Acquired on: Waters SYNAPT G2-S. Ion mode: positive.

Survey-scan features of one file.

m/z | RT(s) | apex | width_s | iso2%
511.241 | 24 | 9.0e3 | 14 | -
395.275 | 24 | 8.8e3 | 12 | -
369.230 | 24 | 8.6e3 | 12 | -
83.085 | 24 | 8.6e3 | 12 | -
383.244 | 24 | 8.6e3 | 7 | -
304.284 | 24 | 8.5e3 | 7 | -
543.190 | 24 | 8.3e3 | 12 | -
391.231 | 24 | 8.1e3 | 9 | -
352.192 | 24 | 7.7e3 | 9 | -
841.307 | 24 | 7.6e3 | 13 | -
85.101 | 24 | 6.9e3 | 13 | -
128.963 | 24 | 6.7e3 | 13 | -
798.049 | 24 | 6.4e3 | 11 | -
137.132 | 24 | 6.2e3 | 9 | -
499.163 | 24 | 6.1e3 | 8 | -
701.263 | 24 | 5.9e3 | 12 | -
399.218 | 24 | 5.7e3 | 5 | -
584.400 | 24 | 5.7e3 | 6 | -
454.234 | 24 | 5.2e3 | 7 | -
729.279 | 24 | 5.2e3 | 13 | -
799.986 | 24 | 5.2e3 | 14 | -
767.199 | 24 | 4.9e3 | 9 | -
799.918 | 24 | 4.7e3 | 13 | -
169.989 | 24 | 4.5e3 | 13 | -
515.159 | 24 | 4.4e3 | 6 | -
763.361 | 24 | 4.3e3 | 9 | -
397.761 | 24 | 4.3e3 | 6 | -
531.275 | 24 | 3.9e3 | 6 | -
819.326 | 25 | 2.0e6 | 13 | 19
341.304 | 25 | 1.5e6 | 12 | 3
663.308 | 25 | 8.2e5 | 12 | 15
313.273 | 25 | 5.5e5 | 12 | 3
378.287 | 25 | 1.8e5 | 7 | -
381.296 | 25 | 1.6e5 | 12 | 4
364.272 | 25 | 1.5e5 | 7 | -
835.300 | 25 | 1.2e5 | 17 | 28
443.266 | 25 | 1.0e5 | 12 | 6
637.303 | 25 | 8.5e4 | 12 | 10
356.283 | 25 | 7.5e4 | 7 | -
686.275 | 25 | 7.2e4 | 12 | 16
413.233 | 25 | 6.7e4 | 9 | 77
353.265 | 25 | 6.2e4 | 12 | -
415.210 | 25 | 6.1e4 | 12 | -
427.289 | 25 | 6.1e4 | 12 | 31
323.225 | 25 | 6.1e4 | 12 | -
308.088 | 25 | 5.8e4 | 9 | -
543.425 | 25 | 5.2e4 | 7 | -
299.293 | 25 | 4.8e4 | 9 | -
798.298 | 25 | 4.8e4 | 14 | -
557.441 | 25 | 4.7e4 | 7 | -
790.303 | 25 | 4.6e4 | 12 | -
799.304 | 25 | 4.1e4 | 8 | -
350.256 | 25 | 4.0e4 | 7 | -
735.329 | 25 | 3.6e4 | 12 | 29
245.158 | 25 | 3.3e4 | 13 | -
386.274 | 25 | 3.2e4 | 7 | -
459.239 | 25 | 3.1e4 | 9 | 18
385.203 | 25 | 3.1e4 | 9 | -
119.085 | 25 | 3.0e4 | 12 | -
659.282 | 25 | 2.9e4 | 12 | 47
399.257 | 25 | 2.8e4 | 12 | 33
146.974 | 25 | 2.7e4 | 9 | -
295.194 | 25 | 2.6e4 | 12 | -
414.164 | 25 | 2.5e4 | 9 | -
529.409 | 25 | 2.3e4 | 6 | -
505.280 | 25 | 2.3e4 | 7 | 25
798.699 | 25 | 2.2e4 | 9 | -
271.262 | 25 | 2.2e4 | 12 | -
535.436 | 25 | 2.2e4 | 7 | -
549.452 | 25 | 2.1e4 | 7 | -
372.259 | 25 | 2.1e4 | 7 | -
397.261 | 25 | 2.0e4 | 12 | -
619.317 | 25 | 1.9e4 | 9 | -
327.288 | 25 | 1.8e4 | 12 | -
339.197 | 25 | 1.8e4 | 7 | -
798.646 | 25 | 1.7e4 | 8 | -
375.249 | 25 | 1.7e4 | 12 | -
95.085 | 25 | 1.6e4 | 12 | -
798.820 | 25 | 1.6e4 | 14 | -
799.122 | 25 | 1.5e4 | 11 | -
337.181 | 25 | 1.5e4 | 10 | -
799.608 | 25 | 1.5e4 | 9 | -
115.024 | 25 | 1.5e4 | 15 | -
707.298 | 25 | 1.4e4 | 12 | -
581.240 | 25 | 1.4e4 | 12 | -
771.539 | 25 | 1.4e4 | 6 | 80
799.053 | 25 | 1.4e4 | 13 | -
534.221 | 25 | 1.3e4 | 9 | -
91.054 | 25 | 1.3e4 | 12 | -
109.101 | 25 | 1.3e4 | 12 | -
406.236 | 25 | 1.3e4 | 7 | -
207.071 | 25 | 1.3e4 | 13 | -
449.209 | 25 | 1.3e4 | 9 | -
380.223 | 25 | 1.3e4 | 9 | -
798.900 | 25 | 1.2e4 | 6 | -
487.269 | 25 | 1.2e4 | 7 | -
239.236 | 25 | 1.2e4 | 9 | -
371.263 | 25 | 1.2e4 | 7 | -
702.249 | 25 | 1.1e4 | 16 | -
521.421 | 25 | 1.1e4 | 6 | -
527.215 | 25 | 1.1e4 | 13 | -
431.208 | 25 | 1.1e4 | 9 | -
81.070 | 25 | 1.1e4 | 12 | -
97.101 | 25 | 1.1e4 | 12 | -
373.258 | 25 | 1.1e4 | 7 | -
477.248 | 25 | 1.0e4 | 7 | -
156.050 | 25 | 1.0e4 | 13 | -
743.508 | 25 | 1.0e4 | 6 | -
112.028 | 25 | 9.7e3 | 13 | -
311.165 | 25 | 9.7e3 | 9 | -
475.320 | 25 | 9.6e3 | 12 | -
199.134 | 25 | 9.5e3 | 13 | -
123.117 | 25 | 9.4e3 | 12 | -
478.253 | 25 | 9.3e3 | 7 | -
205.169 | 25 | 9.1e3 | 6 | -
431.243 | 25 | 9.0e3 | 7 | -
800.003 | 25 | 8.7e3 | 7 | -
797.792 | 25 | 8.4e3 | 12 | -
711.270 | 25 | 8.3e3 | 10 | -
454.259 | 25 | 8.2e3 | 7 | -
791.544 | 25 | 8.0e3 | 9 | -
405.247 | 25 | 7.7e3 | 7 | -
798.174 | 25 | 7.0e3 | 12 | -
798.065 | 25 | 6.8e3 | 13 | -
71.085 | 25 | 6.7e3 | 12 | -
111.117 | 25 | 6.6e3 | 12 | -
711.558 | 25 | 6.6e3 | 6 | -
465.248 | 25 | 6.5e3 | 12 | -
570.385 | 25 | 6.1e3 | 5 | -
181.101 | 25 | 6.0e3 | 6 | -
309.149 | 25 | 6.0e3 | 11 | -
562.397 | 25 | 5.9e3 | 6 | -
473.329 | 25 | 5.9e3 | 10 | -
499.186 | 25 | 5.8e3 | 13 | -
244.263 | 25 | 5.8e3 | 6 | -
239.020 | 25 | 5.7e3 | 6 | -
755.567 | 25 | 5.7e3 | 6 | -
576.412 | 25 | 5.6e3 | 4 | -
380.284 | 25 | 5.6e3 | 6 | -
451.208 | 25 | 5.5e3 | 7 | -
339.288 | 25 | 5.4e3 | 11 | -
385.776 | 25 | 5.4e3 | 4 | -
392.220 | 25 | 5.3e3 | 4 | -
392.175 | 25 | 5.2e3 | 5 | -
483.184 | 25 | 5.2e3 | 9 | -
139.979 | 25 | 5.1e3 | 6 | -
745.510 | 25 | 5.1e3 | 4 | -
813.291 | 25 | 5.0e3 | 14 | -
426.229 | 25 | 5.0e3 | 6 | -
857.281 | 25 | 4.9e3 | 15 | -
250.156 | 25 | 4.8e3 | 11 | -
421.179 | 25 | 4.7e3 | 6 | -
360.321 | 25 | 4.6e3 | 10 | -
467.232 | 25 | 4.4e3 | 10 | -
82.980 | 25 | 4.3e3 | 16 | -
452.211 | 25 | 4.2e3 | 6 | -
797.345 | 26 | 1.4e7 | 13 | 21
753.355 | 26 | 4.5e5 | 9 | 18
338.341 | 26 | 1.8e5 | 9 | 5
791.318 | 26 | 1.3e5 | 12 | 30
370.299 | 26 | 1.0e5 | 7 | -
769.338 | 26 | 7.6e4 | 12 | -
770.335 | 26 | 6.7e4 | 12 | 11
725.348 | 26 | 3.7e4 | 9 | 26
709.365 | 26 | 3.2e4 | 9 | 22
621.308 | 26 | 2.8e4 | 10 | -
681.359 | 26 | 2.8e4 | 9 | 22
267.267 | 26 | 2.7e4 | 12 | -
764.251 | 26 | 2.6e4 | 13 | 22
264.149 | 26 | 2.5e4 | 9 | -
798.593 | 26 | 2.4e4 | 9 | -
797.737 | 26 | 2.2e4 | 7 | -
592.297 | 26 | 2.2e4 | 12 | -
321.314 | 26 | 2.0e4 | 10 | -
342.268 | 26 | 1.9e4 | 7 | -
399.294 | 26 | 1.7e4 | 9 | -
670.274 | 26 | 1.6e4 | 12 | -
811.324 | 26 | 1.6e4 | 13 | -
384.205 | 26 | 1.6e4 | 9 | -
799.248 | 26 | 1.5e4 | 9 | -
683.263 | 26 | 1.5e4 | 13 | -
573.301 | 26 | 1.3e4 | 9 | -
643.290 | 26 | 1.3e4 | 10 | 78
801.572 | 26 | 1.1e4 | 7 | -
636.290 | 26 | 1.1e4 | 9 | -
355.282 | 26 | 1.1e4 | 12 | -
780.227 | 26 | 1.1e4 | 16 | -
797.964 | 26 | 1.1e4 | 10 | -
231.142 | 26 | 1.1e4 | 12 | -
797.777 | 26 | 1.1e4 | 13 | -
525.178 | 26 | 1.0e4 | 9 | -
741.580 | 26 | 1.0e4 | 7 | -
237.169 | 26 | 9.7e3 | 9 | -
800.019 | 26 | 9.3e3 | 12 | -
799.213 | 26 | 9.3e3 | 13 | -
713.550 | 26 | 8.6e3 | 7 | -
658.268 | 26 | 8.6e3 | 14 | -
249.257 | 26 | 8.4e3 | 12 | -
495.264 | 26 | 8.1e3 | 15 | -
401.285 | 26 | 8.1e3 | 13 | -
539.245 | 26 | 7.8e3 | 6 | -
800.064 | 26 | 7.7e3 | 12 | -
400.296 | 26 | 7.5e3 | 7 | -
763.511 | 26 | 7.5e3 | 6 | -
479.258 | 26 | 7.4e3 | 12 | -
294.159 | 26 | 7.1e3 | 7 | -
310.159 | 26 | 6.9e3 | 9 | -
303.304 | 26 | 6.8e3 | 10 | -
565.427 | 26 | 6.3e3 | 5 | -
417.259 | 26 | 6.3e3 | 14 | -
384.314 | 26 | 6.3e3 | 9 | -
797.813 | 26 | 6.1e3 | 9 | -
747.401 | 26 | 6.1e3 | 13 | -
449.269 | 26 | 6.1e3 | 9 | -
807.293 | 26 | 6.1e3 | 15 | -
739.589 | 26 | 6.0e3 | 7 | -
812.286 | 26 | 5.9e3 | 13 | -
389.272 | 26 | 5.9e3 | 9 | -
741.285 | 26 | 5.7e3 | 9 | -
165.070 | 26 | 5.6e3 | 9 | -
591.312 | 26 | 5.4e3 | 5 | -
257.247 | 26 | 5.4e3 | 9 | -
365.322 | 26 | 5.3e3 | 10 | -
757.312 | 26 | 4.8e3 | 7 | -
815.286 | 26 | 4.8e3 | 10 | -
253.143 | 26 | 4.6e3 | 7 | -
875.321 | 27 | 1.8e5 | 10 | 28
897.303 | 27 | 1.2e5 | 14 | 28
915.312 | 27 | 8.3e4 | 11 | 27
831.332 | 27 | 3.7e4 | 10 | 27
369.335 | 27 | 3.1e4 | 9 | -
617.292 | 27 | 2.8e4 | 9 | -
798.397 | 27 | 2.5e4 | 14 | -
403.278 | 27 | 2.4e4 | 13 | -
724.256 | 27 | 1.7e4 | 13 | 60
865.325 | 27 | 1.7e4 | 11 | 27
798.962 | 27 | 1.7e4 | 12 | -
799.860 | 27 | 1.6e4 | 10 | -
787.345 | 27 | 1.5e4 | 9 | -
799.029 | 27 | 1.1e4 | 13 | -
837.340 | 27 | 1.1e4 | 13 | -
813.336 | 27 | 1.1e4 | 13 | -
797.698 | 27 | 1.1e4 | 9 | -
887.391 | 27 | 1.0e4 | 12 | -
799.766 | 27 | 9.2e3 | 13 | -
392.303 | 27 | 8.3e3 | 7 | -
798.084 | 27 | 6.5e3 | 14 | -
815.351 | 27 | 6.3e3 | 9 | -
799.188 | 27 | 5.6e3 | 13 | -
481.220 | 27 | 5.5e3 | 10 | -
383.273 | 27 | 5.2e3 | 5 | -
188.647 | 27 | 5.2e3 | 11 | -
433.238 | 27 | 5.1e3 | 11 | -
371.279 | 27 | 4.8e3 | 5 | -
737.309 | 27 | 4.8e3 | 10 | -
400.340 | 27 | 4.1e3 | 11 | -
798.926 | 28 | 1.4e4 | 7 | -
838.304 | 28 | 1.2e4 | 17 | -
797.908 | 28 | 8.0e3 | 14 | -
779.232 | 28 | 7.1e3 | 10 | -
825.238 | 28 | 4.5e3 | 12 | -
806.505 | 28 | 4.5e3 | 8 | -
913.277 | 29 | 8.5e4 | 17 | 27
931.285 | 29 | 1.1e4 | 15 | -
799.962 | 29 | 7.6e3 | 4 | -
822.479 | 33 | 6.3e3 | 15 | -
708.261 | 34 | 9.7e3 | 15 | 50
751.300 | 34 | 2.5e3 | 6 | -
663.450 | 35 | 1.0e4 | 23 | -
605.310 | 35 | 2.5e3 | 16 | -
204.886 | 35 | 2.2e3 | 21 | -
685.432 | 36 | 6.0e3 | 19 | -
701.406 | 36 | 3.9e3 | 18 | -
143.017 | 37 | 1.6e3 | 17 | -
540.395 | 40 | 3.3e3 | 18 | -
615.335 | 40 | 1.6e3 | 20 | -
188.004 | 41 | 5.1e3 | 6 | -
599.363 | 41 | 3.9e3 | 19 | -
114.091 | 42 | 1.5e3 | 9 | -
143.039 | 42 | 1.2e3 | 5 | -
163.075 | 43 | 1.4e3 | 7 | -
217.050 | 43 | 1.1e3 | 10 | -
517.414 | 44 | 2.7e3 | 9 | -
293.175 | 44 | 1.8e3 | 16 | -
579.332 | 44 | 1.8e3 | 10 | -
93.974 | 46 | 1.1e3 | 7 | -
213.001 | 48 | 1.2e3 | 9 | -
178.108 | 48 | 1.2e3 | 8 | -
